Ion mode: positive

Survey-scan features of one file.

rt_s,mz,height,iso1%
960,555.564,3.4e1,-
960,703.672,2.3e1,-
960,492.460,1.8e1,-
961,596.620,6.4e1,-
961,524.524,5.6e1,-
961,243.886,5.5e1,-
961,614.573,4.6e1,-
961,628.589,4.5e1,-
961,569.585,2.9e1,-
961,657.622,2.8e1,-
961,401.294,2.7e1,-
961,643.604,2.6e1,-
961,545.485,2.1e1,-
961,470.468,1.9e1,-
961,517.460,1.7e1,-
961,709.633,1.1e1,-
961,636.649,5.8e1,-
961,614.557,4.7e1,-
961,354.380,4.5e1,-
961,672.653,4.4e1,-
961,551.528,4.2e1,-
961,520.485,3.7e1,-
961,549.521,3.6e1,-
961,680.710,3.0e1,-
961,559.510,2.6e1,-
961,484.487,2.0e1,-
961,493.446,1.8e1,-
961,556.460,1.7e1,-
961,478.442,1.0e1,-
962,595.593,5.1e1,-
962,617.598,4.3e1,-
962,541.552,2.4e1,-
962,668.620,2.1e1,-
962,928.269,1.5e1,-
962,273.171,1.2e1,-
962,616.584,6.3e1,-
962,539.541,3.0e1,-
962,293.294,2.9e1,-
962,629.555,2.6e1,-
962,100.014,2.3e1,-
962,312.318,2.2e1,-
962,518.467,2.1e1,-
962,716.189,1.0e1,-
963,562.534,6.1e1,-
963,660.648,5.1e1,-
963,575.539,3.8e1,-
963,532.491,2.7e1,-
963,573.522,2.7e1,-
963,698.662,2.6e1,-
963,700.655,2.5e1,-
963,380.341,1.8e1,-
964,591.567,5.1e1,-
964,603.566,3.7e1,-
964,597.627,2.4e1,-
964,136.025,2.1e1,-
964,480.461,2.1e1,-
964,610.623,5.4e1,-
964,560.523,4.6e1,-
964,548.530,4.3e1,-
964,645.623,3.7e1,-
964,635.639,3.5e1,-
964,704.706,3.0e1,-
964,506.476,2.6e1,-
964,705.704,2.5e1,-
965,538.542,6.1e1,-
965,646.629,5.6e1,60
965,143.962,5.2e1,-
965,141.000,4.6e1,-
965,642.599,4.2e1,-
965,567.580,4.2e1,-
965,702.703,3.2e1,-
965,664.675,5.7e1,-
965,567.569,4.7e1,-
965,619.592,4.6e1,-
965,535.506,2.8e1,-
965,445.332,2.1e1,-
965,732.730,1.9e1,-
966,524.516,5.8e1,-
966,600.549,4.0e1,-
966,542.563,3.1e1,-
966,714.680,2.6e1,-
966,514.537,2.4e1,-
966,103.960,2.2e1,-
966,669.635,2.1e1,-
966,927.247,2.1e1,-
966,605.579,5.2e1,-
966,534.514,4.4e1,-
966,574.536,4.3e1,-
966,617.586,3.8e1,-
966,663.657,3.7e1,-
966,284.916,1.8e1,-
966,571.610,1.2e1,-
967,568.582,6.4e1,55
967,650.656,5.8e1,-
967,141.988,3.6e1,-
967,575.521,3.5e1,-
967,182.192,3.5e1,-
967,583.600,3.4e1,-
967,678.685,5.2e1,-
967,243.889,5.1e1,-
967,690.686,4.1e1,-
967,601.559,3.7e1,-
967,688.677,3.1e1,-
967,140.995,3.1e1,-
967,313.234,2.9e1,-
967,339.349,2.8e1,-
967,742.707,1.1e1,-
968,630.603,5.5e1,-
968,538.532,5.4e1,-
968,607.603,5.0e1,-
968,666.687,4.1e1,-
968,598.528,2.5e1,-
968,701.664,2.3e1,-
968,733.742,1.2e1,-
968,524.523,5.9e1,-
968,184.991,5.7e1,-
968,668.611,1.8e1,-
969,610.634,6.0e1,-
969,605.590,5.0e1,-
969,619.602,4.4e1,-
969,546.508,4.2e1,-
969,647.625,3.3e1,-
969,413.278,2.7e1,-
969,485.379,2.1e1,-
969,665.438,1.7e1,-
969,507.477,1.6e1,-
969,691.533,1.6e1,-
969,536.520,6.4e1,-
969,644.626,4.8e1,-
969,102.131,2.4e1,-
969,517.444,2.3e1,-
969,528.432,1.5e1,-
969,747.561,1.4e1,-
970,550.538,6.3e1,-
970,662.657,5.3e1,-
970,520.493,4.5e1,-
970,678.699,3.9e1,-
970,702.682,3.6e1,-
970,585.504,1.7e1,-
970,149.022,1.0e1,-
970,551.542,3.7e1,-
970,635.620,3.4e1,-
970,597.611,3.0e1,-
970,341.266,1.9e1,-
971,603.558,4.3e1,-
971,628.586,3.7e1,-
971,670.627,3.6e1,-
971,601.553,3.1e1,-
971,385.304,2.6e1,-
971,581.586,5.4e1,-
971,674.663,5.3e1,-
971,614.571,4.2e1,-
971,574.543,4.2e1,-
971,567.579,4.2e1,-
971,570.600,3.5e1,-
971,103.959,2.7e1,-
971,399.317,2.5e1,-
971,509.497,2.1e1,-
971,380.343,2.1e1,-
971,726.688,1.8e1,-
971,105.958,1.7e1,-
971,505.459,1.6e1,-
972,648.646,6.3e1,-
972,588.552,5.4e1,-
972,337.339,4.3e1,-
972,484.493,2.3e1,-
972,484.380,2.0e1,-
972,521.490,2.0e1,-
972,478.424,1.4e1,-
972,146.985,4.3e1,-
972,551.532,4.0e1,-
972,677.676,3.5e1,-
972,498.505,3.0e1,53
972,535.501,2.9e1,-
972,698.669,2.9e1,-
972,113.018,2.2e1,-
972,731.709,1.6e1,-
972,441.330,1.5e1,-
973,618.608,6.4e1,-
973,141.984,3.3e1,-
973,661.648,3.2e1,-
973,555.572,3.0e1,-
973,245.881,1.8e1,-
973,518.479,1.7e1,-
973,514.534,1.7e1,-
973,579.566,5.7e1,-
973,628.576,4.3e1,-
973,651.652,3.8e1,-
973,696.667,2.4e1,-
973,571.517,1.7e1,-
974,525.520,3.4e1,-
974,639.651,2.9e1,-
974,689.675,2.5e1,-
974,663.467,2.4e1,-
974,616.577,5.6e1,-
974,540.548,5.3e1,-
974,184.990,4.9e1,-
974,644.618,4.3e1,-
974,182.195,3.6e1,-
974,597.617,2.7e1,-
974,598.612,2.4e1,-
974,599.509,2.3e1,-
974,479.443,1.4e1,-
975,406.341,5.2e1,-
975,522.504,5.0e1,-
975,678.689,4.7e1,57
975,574.536,4.2e1,-
975,496.482,3.7e1,-
975,494.474,2.3e1,-
975,559.505,2.0e1,-
975,434.336,1.8e1,-
975,105.955,1.3e1,-
975,581.590,4.9e1,-
975,692.701,3.9e1,-
975,702.681,3.6e1,-
975,506.481,2.5e1,-
975,313.245,2.3e1,-
975,500.527,1.7e1,-
976,538.533,5.9e1,-
976,666.695,4.7e1,-
976,497.479,2.1e1,-
976,641.576,1.9e1,-
976,593.587,5.1e1,-
976,577.551,4.6e1,-
976,243.887,3.9e1,-
976,629.578,3.4e1,-
976,530.466,1.4e1,-
976,393.318,1.2e1,-
976,124.092,1.1e1,-
976,454.436,1.1e1,-
977,638.658,5.1e1,-
977,534.501,4.6e1,-
977,688.667,3.6e1,-
977,597.511,2.8e1,-
977,528.432,2.6e1,-
977,495.337,1.5e1,-
977,310.316,9.4e0,-
977,554.566,6.3e1,-
977,567.566,5.0e1,-
977,631.610,4.3e1,-
977,546.510,3.8e1,-
977,700.657,3.1e1,-
977,584.607,3.0e1,-
977,659.634,2.9e1,-
977,505.451,1.4e1,-
977,470.470,1.3e1,-
977,498.392,1.2e1,-
978,553.561,3.9e1,-
978,514.531,2.0e1,-
978,436.377,1.9e1,-
978,480.448,1.6e1,-
978,582.596,5.7e1,-
978,100.011,1.3e1,-
979,602.568,5.7e1,-
979,658.633,4.8e1,-
979,617.576,4.4e1,-
979,512.514,3.8e1,-
979,518.472,2.1e1,-
979,584.498,2.0e1,-
979,595.597,5.3e1,-
979,603.570,4.2e1,-
979,522.510,3.8e1,-
979,558.490,2.7e1,-
979,523.511,2.6e1,-
979,527.550,1.8e1,-
979,472.490,1.6e1,-
979,100.014,1.4e1,-
979,335.289,1.0e1,-
980,674.666,4.2e1,-
980,498.508,2.8e1,-
980,528.557,2.2e1,-
980,506.470,2.0e1,-
980,574.533,5.1e1,-
980,609.628,4.6e1,-
980,623.633,4.4e1,-
980,526.529,4.2e1,-
980,589.554,4.2e1,-
980,521.487,2.7e1,-
980,408.372,1.7e1,-
980,784.752,1.1e1,-
981,636.644,6.4e1,-
981,596.612,5.9e1,-
981,644.614,5.2e1,-
981,588.554,4.9e1,-
981,652.679,4.7e1,-
981,641.588,2.9e1,-
981,399.320,2.8e1,-
981,530.470,2.1e1,-
981,543.445,1.6e1,-
981,479.451,1.5e1,-
981,596.621,6.5e1,-
981,624.649,5.9e1,-
981,146.982,4.1e1,-
981,686.676,2.7e1,-
981,408.356,1.9e1,-
981,112.521,1.2e1,-
981,142.103,9.7e0,-
982,552.552,6.5e1,-
982,610.633,6.0e1,-
982,142.991,1.7e1,-
982,407.350,1.6e1,-
982,619.607,5.2e1,-
982,591.573,4.3e1,-
982,707.635,1.6e1,-
982,505.456,1.5e1,-
982,509.355,1.1e1,-
983,646.625,5.7e1,-
983,553.548,4.8e1,-
983,563.529,4.0e1,-
983,672.650,3.3e1,-
983,102.075,1.5e1,-
983,688.672,3.7e1,-
983,549.526,3.4e1,-
983,535.507,3.4e1,-
983,143.960,3.2e1,-
983,679.676,3.1e1,-
983,514.536,1.7e1,-
983,470.484,1.7e1,-
983,526.430,1.6e1,-
984,590.570,5.9e1,-
984,676.675,5.1e1,-
984,561.528,3.3e1,-
984,601.552,3.2e1,-
984,556.589,2.6e1,-
984,485.370,2.0e1,-
984,717.601,1.4e1,-
984,223.989,1.3e1,-
984,605.583,6.1e1,-
984,601.538,3.3e1,-
984,673.653,2.3e1,-
984,559.503,2.3e1,-
984,518.466,2.2e1,-
984,542.566,2.2e1,-
984,611.641,2.0e1,-
984,500.518,1.6e1,-
984,186.983,1.5e1,-
985,638.659,6.2e1,-
985,579.564,4.8e1,-
985,567.568,4.3e1,-
985,675.644,2.6e1,-
985,443.336,2.2e1,-
985,763.522,2.1e1,-
985,705.718,2.0e1,-
985,652.660,4.5e1,-
985,560.523,3.8e1,-
985,704.694,3.6e1,-
985,585.506,3.1e1,-
985,453.793,1.6e1,-
985,597.499,1.4e1,-
986,645.605,4.2e1,-
986,551.531,4.2e1,-
986,702.695,4.2e1,-
986,102.089,2.0e1,-
986,927.240,1.6e1,-
986,660.648,5.5e1,-
986,602.573,5.4e1,-
986,146.985,4.3e1,-
986,642.596,3.6e1,-
986,555.570,3.1e1,-
986,559.489,2.2e1,-
986,717.692,2.0e1,-
986,441.353,2.0e1,-
987,582.597,5.9e1,-
987,567.577,4.4e1,-
987,686.661,3.4e1,-
987,615.564,3.3e1,-
987,136.026,2.4e1,-
987,789.606,1.6e1,-
987,313.241,3.2e1,-
987,528.433,2.1e1,-
988,182.194,4.6e1,-
988,698.660,2.8e1,-
988,399.310,2.6e1,-
988,730.726,2.5e1,-
988,521.480,2.3e1,-
988,639.565,2.1e1,-
988,467.435,1.4e1,-
988,703.704,1.3e1,-
988,619.594,5.2e1,-
988,548.525,5.0e1,-
988,661.653,3.6e1,-
988,697.671,1.5e1,-
988,124.091,1.5e1,-
989,540.560,4.9e1,-
989,534.509,4.3e1,-
989,716.709,3.4e1,-
989,547.497,2.6e1,-
989,509.492,2.3e1,-
989,751.523,1.4e1,-
989,338.348,6.1e1,-
989,644.619,4.3e1,-
989,406.339,4.2e1,-
989,523.510,2.9e1,-
989,518.473,2.7e1,-
989,102.129,2.6e1,-
989,557.492,2.2e1,-
989,724.681,1.7e1,-
989,702.532,1.3e1,-
990,631.602,4.9e1,-
990,718.704,3.2e1,-
